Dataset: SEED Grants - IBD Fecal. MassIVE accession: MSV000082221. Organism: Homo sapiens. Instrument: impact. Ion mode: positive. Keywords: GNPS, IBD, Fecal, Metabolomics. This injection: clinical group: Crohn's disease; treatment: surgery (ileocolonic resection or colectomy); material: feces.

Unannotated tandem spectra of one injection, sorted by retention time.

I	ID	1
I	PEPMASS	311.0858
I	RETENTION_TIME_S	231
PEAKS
92.051:8
108.046:39
127.052:4
141.055:4
154.063:11
155.070:7
156.013:39
156.079:100
157.051:4
157.082:7
173.060:8
218.026:8
230.082:4
245.107:11
311.086:19

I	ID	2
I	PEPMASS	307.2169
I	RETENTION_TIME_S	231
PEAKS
92.051:11
108.046:42
110.063:3
127.053:5
137.012:3
141.055:3
153.004:3
154.063:20
155.021:4
155.071:11
156.014:35
156.079:100
157.049:5
171.017:7
173.062:8
218.027:6
230.083:4
245.108:10

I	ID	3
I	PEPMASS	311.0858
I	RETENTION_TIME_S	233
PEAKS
92.051:8
108.046:39
109.049:4
127.052:3
141.055:5
154.063:11
155.071:6
156.013:33
156.079:100
157.050:4
157.082:5
173.061:10
218.026:6
230.084:4
245.107:11
311.085:16

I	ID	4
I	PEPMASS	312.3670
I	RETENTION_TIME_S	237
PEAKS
60.083:6
108.045:15
110.061:3
156.013:10
156.078:35
245.109:3
312.367:100

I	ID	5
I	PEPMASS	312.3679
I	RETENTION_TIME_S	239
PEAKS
108.046:4
156.016:7
156.079:20
312.369:100

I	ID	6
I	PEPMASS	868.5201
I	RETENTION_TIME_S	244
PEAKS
868.520:100

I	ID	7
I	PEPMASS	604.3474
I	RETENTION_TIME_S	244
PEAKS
89.060:2
133.088:6
144.080:5
166.092:2
177.115:3
188.101:3
601.328:4
601.837:5
602.347:3
604.345:100

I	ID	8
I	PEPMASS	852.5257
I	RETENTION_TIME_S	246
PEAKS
850.510:1
852.526:100

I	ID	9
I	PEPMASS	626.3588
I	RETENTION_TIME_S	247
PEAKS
133.088:4
479.002:5
540.015:4
541.017:12
559.030:5
622.040:3
623.042:100
623.857:3
624.043:24
626.361:48

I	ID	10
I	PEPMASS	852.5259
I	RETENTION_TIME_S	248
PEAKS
852.527:100

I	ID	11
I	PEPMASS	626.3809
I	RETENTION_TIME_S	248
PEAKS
89.061:3
133.087:6
478.997:3
541.020:10
559.029:5
622.040:4
623.042:100
624.043:28

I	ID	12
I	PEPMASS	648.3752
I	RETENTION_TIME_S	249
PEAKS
87.046:7
89.063:10
102.073:6
107.073:6
124.083:11
133.088:30
134.092:5
155.103:7
177.116:18
622.033:5
648.372:100

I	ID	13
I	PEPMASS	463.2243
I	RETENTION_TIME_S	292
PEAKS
196.116:14
224.109:4
252.143:100
253.146:18
463.226:8

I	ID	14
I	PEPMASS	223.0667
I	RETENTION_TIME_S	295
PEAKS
169.038:14
191.006:46
207.036:48
209.014:100
210.016:10
211.015:13

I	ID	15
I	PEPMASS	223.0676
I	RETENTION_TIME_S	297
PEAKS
169.039:30
191.004:23
207.032:43
209.017:100
210.024:22
211.012:31

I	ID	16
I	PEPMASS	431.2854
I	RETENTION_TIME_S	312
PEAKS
107.088:1
145.103:2
147.121:1
161.135:1
173.135:1
199.150:1
213.166:1
227.183:1
245.157:1
247.170:1
355.270:14
356.271:5
357.277:1
393.220:1
411.225:5
412.230:2
429.240:6
431.285:100

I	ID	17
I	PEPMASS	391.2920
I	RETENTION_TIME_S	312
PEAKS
107.088:6
133.103:13
145.103:9
147.119:14
157.104:7
159.120:11
161.136:13
173.135:6
193.126:7
199.149:6
207.140:8
213.168:31
245.157:7
247.174:6
259.175:6
337.261:7
355.269:100
356.273:20

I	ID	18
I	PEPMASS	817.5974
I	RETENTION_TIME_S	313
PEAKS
337.259:4
355.270:100
356.273:28
357.276:3
373.281:52
374.284:15

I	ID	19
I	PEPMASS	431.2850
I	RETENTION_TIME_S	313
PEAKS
119.087:1
147.119:2
159.118:2
173.137:1
199.153:2
213.169:1
227.145:1
227.182:1
247.173:1
337.261:1
355.270:18
356.272:8
357.276:3
393.219:2
411.228:7
412.229:2
429.241:10
431.284:100

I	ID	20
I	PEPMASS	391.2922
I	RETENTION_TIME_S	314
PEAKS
105.073:10
107.088:10
119.088:12
133.102:14
145.104:16
147.119:12
159.118:16
161.135:15
171.122:8
173.135:7
199.151:12
213.167:33
227.184:7
241.199:7
245.158:8
337.259:8
355.269:100
356.272:25

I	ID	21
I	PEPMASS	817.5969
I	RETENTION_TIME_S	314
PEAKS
337.257:5
355.270:100
356.273:28
357.276:3
373.280:46
374.284:14

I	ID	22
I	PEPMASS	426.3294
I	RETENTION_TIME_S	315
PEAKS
119.088:3
145.105:6
161.136:4
199.150:5
213.166:7
227.182:4
239.186:3
245.157:6
254.207:4
255.217:3
261.191:4
273.190:5
324.333:6
355.270:100
356.272:28
357.276:4
373.281:7
411.226:5

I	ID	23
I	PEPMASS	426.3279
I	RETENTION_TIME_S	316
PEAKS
133.102:7
159.120:5
207.143:5
213.168:12
228.187:5
245.154:5
261.189:5
313.215:5
319.251:5
324.335:16
355.269:100
356.273:26
373.281:9
411.230:5

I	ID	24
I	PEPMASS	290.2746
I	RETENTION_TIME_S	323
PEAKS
88.078:12
118.088:7
242.252:100
243.256:18
272.259:5
290.276:44

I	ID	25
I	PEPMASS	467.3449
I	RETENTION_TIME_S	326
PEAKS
147.120:7
159.121:9
187.150:6
199.152:9
209.137:8
211.152:16
213.167:22
225.167:5
227.147:12
227.183:13
243.178:8
319.247:27
320.248:5
337.259:54
338.261:15
413.311:100
414.315:32
431.325:8

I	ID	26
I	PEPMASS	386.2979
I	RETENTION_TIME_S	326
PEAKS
81.073:10
83.088:11
85.031:8
95.087:48
96.091:6
97.105:5
109.103:41
110.107:5
123.118:24
144.104:15
165.167:31
166.170:6
183.177:44
327.224:5
386.297:100

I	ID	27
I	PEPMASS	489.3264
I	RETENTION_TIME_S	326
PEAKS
465.255:6
489.327:100

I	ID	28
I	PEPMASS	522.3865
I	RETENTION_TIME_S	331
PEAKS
132.104:52
199.151:19
209.136:24
213.166:18
214.148:18
225.167:11
227.146:27
227.184:14
229.163:12
243.178:13
270.318:16
319.246:38
320.248:11
337.259:95
338.265:22
355.266:11
468.357:100
469.360:32

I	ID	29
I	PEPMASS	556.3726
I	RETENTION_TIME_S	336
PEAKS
120.083:36
159.120:9
166.089:100
167.092:9
199.152:10
209.135:23
213.166:15
225.168:8
227.145:17
227.182:9
248.135:14
319.248:35
320.250:7
337.257:93
338.262:30
502.342:66
503.345:28
553.645:30

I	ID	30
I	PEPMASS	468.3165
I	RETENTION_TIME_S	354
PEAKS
86.098:5
104.109:16
125.003:8
184.076:100
185.078:6
285.247:7
449.266:4
450.304:5
466.546:3
468.316:19

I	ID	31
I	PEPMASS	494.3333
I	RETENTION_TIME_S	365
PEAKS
104.109:18
125.004:12
184.077:100
185.078:12
270.320:4
311.264:6
417.249:4
476.323:5
494.336:12

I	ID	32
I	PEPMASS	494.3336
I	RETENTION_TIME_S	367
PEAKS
104.109:17
125.001:11
184.076:100
185.081:8
258.115:5
476.319:6
494.332:12

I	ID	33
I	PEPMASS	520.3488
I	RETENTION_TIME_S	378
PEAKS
86.098:4
104.108:24
125.001:10
184.076:100
185.076:3
258.110:3
270.319:3
502.337:4
520.350:19

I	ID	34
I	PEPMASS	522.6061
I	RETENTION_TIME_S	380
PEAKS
104.108:4
124.999:1
184.076:15
270.319:1
298.351:2
337.274:1
520.355:2
522.607:100

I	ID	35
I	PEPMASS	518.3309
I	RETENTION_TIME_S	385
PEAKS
85.108:26
146.984:100
184.075:96
240.105:19
298.347:18
313.280:74
459.256:85
460.259:17
515.378:19

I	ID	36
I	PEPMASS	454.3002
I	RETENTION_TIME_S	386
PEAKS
155.012:4
239.243:5
282.285:21
283.283:5
313.279:100
314.283:22
315.286:4

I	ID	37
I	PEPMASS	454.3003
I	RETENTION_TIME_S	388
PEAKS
98.986:3
155.013:5
282.284:18
283.288:5
313.278:100
314.281:19

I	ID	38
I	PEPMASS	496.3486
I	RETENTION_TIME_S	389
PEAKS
86.099:4
104.109:20
125.002:8
184.076:100
185.080:7
313.280:5
478.337:4
496.348:19

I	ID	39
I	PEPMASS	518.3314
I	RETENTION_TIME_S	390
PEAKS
86.099:4
104.109:25
146.983:17
184.076:4
313.278:20
314.282:5
459.256:100
460.260:27
461.263:4
478.338:6
518.330:16

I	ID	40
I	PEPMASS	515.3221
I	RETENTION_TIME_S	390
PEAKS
86.099:5
104.109:42
105.111:3
146.984:20
184.075:5
198.972:3
313.278:29
314.283:5
415.227:4
449.205:3
459.256:100
460.260:15
478.338:14
479.342:4
485.785:3
486.290:3
515.322:6

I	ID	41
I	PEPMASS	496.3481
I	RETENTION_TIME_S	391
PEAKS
86.099:5
104.109:21
125.002:9
184.076:100
185.079:6
313.279:5
478.337:4
496.348:16

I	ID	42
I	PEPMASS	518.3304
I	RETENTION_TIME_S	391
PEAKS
86.098:4
104.109:28
105.112:4
146.984:15
184.074:8
313.279:18
314.282:4
459.256:100
460.258:28
461.265:5
478.335:7
518.330:15

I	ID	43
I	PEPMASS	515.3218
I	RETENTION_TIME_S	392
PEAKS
86.099:7
104.109:32
105.113:5
146.983:11
184.078:4
216.980:4
313.280:22
314.285:7
449.205:5
459.255:100
460.258:12
478.273:6
478.338:8
485.782:5
515.324:8

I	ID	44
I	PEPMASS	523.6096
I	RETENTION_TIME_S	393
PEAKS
86.096:2
125.001:4
184.076:46
185.076:3
270.319:4
298.349:5
299.352:1
339.293:3
523.609:100

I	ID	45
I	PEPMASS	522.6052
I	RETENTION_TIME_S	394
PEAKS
86.096:1
125.001:2
184.076:24
185.077:2
270.320:2
298.352:1
460.257:1
461.259:1
522.605:100

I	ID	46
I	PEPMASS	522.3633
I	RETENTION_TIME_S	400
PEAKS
104.109:22
125.003:6
184.076:100
185.079:7
339.294:5
504.351:6
522.364:19

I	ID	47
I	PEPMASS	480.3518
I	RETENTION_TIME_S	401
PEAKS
86.098:18
98.985:5
104.109:56
125.000:39
166.068:6
181.028:19
184.075:100
185.077:8
240.102:23
313.277:4
339.288:6
480.352:65

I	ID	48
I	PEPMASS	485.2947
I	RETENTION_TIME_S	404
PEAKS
95.087:5
98.987:8
104.109:8
155.012:12
313.278:100
314.281:28
315.287:7

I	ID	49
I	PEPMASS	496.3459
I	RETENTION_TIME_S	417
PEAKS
86.097:7
104.110:10
124.999:9
184.076:100
185.079:8
313.279:9
353.312:9
478.332:8
494.363:5
494.572:36
496.343:18

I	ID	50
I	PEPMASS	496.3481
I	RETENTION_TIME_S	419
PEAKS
104.109:24
125.001:9
181.029:5
184.076:100
185.074:5
313.278:9
353.314:7
478.335:5
494.369:5
494.575:47
496.349:14

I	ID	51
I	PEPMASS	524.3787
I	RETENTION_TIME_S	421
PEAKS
86.099:3
125.002:6
184.076:100
185.079:4
522.605:91

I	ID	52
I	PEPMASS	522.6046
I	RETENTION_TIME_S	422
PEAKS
125.001:3
184.076:48
185.077:2
270.319:2
298.353:1
341.309:2
522.605:100

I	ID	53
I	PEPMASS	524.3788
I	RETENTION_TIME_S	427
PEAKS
86.098:3
104.109:20
125.001:8
184.076:100
185.079:7
258.112:3
341.311:5
506.368:6
522.605:25
524.378:24

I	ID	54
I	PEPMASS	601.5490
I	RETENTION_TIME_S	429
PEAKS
125.098:8
135.119:11
139.114:13
149.134:14
153.130:15
163.150:12
167.145:12
177.166:9
181.161:11
191.182:8
195.177:10
199.172:8
247.245:51
248.249:10
265.256:81
266.260:17
283.267:100
284.270:21

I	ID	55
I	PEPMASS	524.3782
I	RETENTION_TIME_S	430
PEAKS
86.099:4
104.108:20
125.002:6
184.076:100
185.080:6
258.115:4
341.311:4
506.369:6
522.604:64
524.378:23

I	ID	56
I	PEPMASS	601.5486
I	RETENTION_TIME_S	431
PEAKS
125.098:9
135.119:12
139.114:13
149.135:15
153.129:15
157.124:8
163.150:13
167.145:12
177.166:11
181.161:11
195.177:10
209.193:8
247.245:52
248.249:10
265.256:82
266.260:18
283.267:100
284.270:20

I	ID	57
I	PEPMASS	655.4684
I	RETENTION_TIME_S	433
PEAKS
189.007:4
203.023:4
271.091:3
299.121:6
335.168:5
336.191:5
337.186:32
338.189:5
339.191:12
353.197:8
354.201:15
355.198:100
356.202:19
357.199:8
372.215:4
373.203:6
655.471:6

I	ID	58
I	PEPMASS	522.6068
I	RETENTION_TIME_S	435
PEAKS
104.109:1
184.075:10
258.104:1
270.316:2
298.350:2
341.309:1
506.371:1
522.605:100

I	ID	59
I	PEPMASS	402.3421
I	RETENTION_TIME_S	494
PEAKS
93.070:3
121.066:100
122.070:8
133.977:5
138.092:12
402.341:15

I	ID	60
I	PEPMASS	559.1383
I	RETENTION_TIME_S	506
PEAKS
223.064:3
224.067:3
225.062:4
227.045:3
299.068:4
301.065:4
357.070:4
559.138:100

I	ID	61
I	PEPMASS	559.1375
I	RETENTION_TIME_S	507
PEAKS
223.068:5
225.067:5
287.011:5
357.073:8
559.137:100

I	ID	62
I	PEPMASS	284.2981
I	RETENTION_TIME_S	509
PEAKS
115.964:12
172.169:5
186.184:6
208.888:8
210.887:11
211.885:6
212.878:5
220.873:5
226.892:5
228.899:27
233.903:6
238.884:10
246.905:6
284.299:100

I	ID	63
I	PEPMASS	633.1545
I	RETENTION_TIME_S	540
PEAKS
223.070:3
224.064:3
225.057:2
285.008:2
287.012:2
299.062:3
300.063:3
301.067:6
355.073:2
356.077:6
357.069:7
361.030:2
630.490:2
631.451:2
633.155:100

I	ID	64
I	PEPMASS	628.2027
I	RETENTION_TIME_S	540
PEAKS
223.066:46
224.063:11
225.045:20
281.057:8
285.014:32
286.010:10
299.062:53
300.059:12
301.065:11
355.073:100
356.073:30
357.071:20
359.029:40
360.032:9
371.102:20
372.108:8
429.091:9
430.094:9

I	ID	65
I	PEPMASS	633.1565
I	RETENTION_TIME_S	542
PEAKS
223.066:6
227.041:3
286.007:3
299.065:4
300.064:3
355.076:4
356.068:4
357.071:8
358.076:2
361.034:2
633.154:100

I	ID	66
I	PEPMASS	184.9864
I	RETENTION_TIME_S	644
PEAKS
71.953:5
84.960:15
93.959:5
101.950:100
114.957:7
115.966:4
116.973:44
117.979:6
118.968:15
119.961:38
126.970:13
132.969:4
137.971:25
148.962:59
150.959:12
155.981:18
157.892:4
158.960:5

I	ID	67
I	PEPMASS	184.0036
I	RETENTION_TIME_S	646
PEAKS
84.961:14
93.958:4
101.951:100
114.956:9
115.967:8
116.972:45
117.979:4
118.970:14
119.961:44
126.968:11
132.969:12
137.972:23
148.962:55
150.959:15
155.981:11
158.959:8
174.900:7

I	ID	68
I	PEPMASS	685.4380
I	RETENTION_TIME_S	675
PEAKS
682.426:4
685.437:100

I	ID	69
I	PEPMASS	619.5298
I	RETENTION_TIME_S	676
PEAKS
269.937:4
289.948:3
321.241:4
323.257:33
324.261:8
331.953:3
351.961:4
393.974:9
413.980:5
415.974:9
455.989:11
475.997:11
477.992:23
540.008:60
541.008:6
558.019:19
617.508:5
619.529:100

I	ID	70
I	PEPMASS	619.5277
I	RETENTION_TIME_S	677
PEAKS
291.944:4
321.238:7
323.257:33
324.263:6
329.958:3
331.954:6
351.958:3
393.972:6
413.978:7
415.974:11
455.990:12
475.995:14
477.992:23
540.008:48
541.007:4
558.017:19
617.516:6
619.529:100

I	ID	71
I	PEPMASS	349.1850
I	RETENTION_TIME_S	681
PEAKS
288.243:6
306.256:15
347.168:7
349.184:100
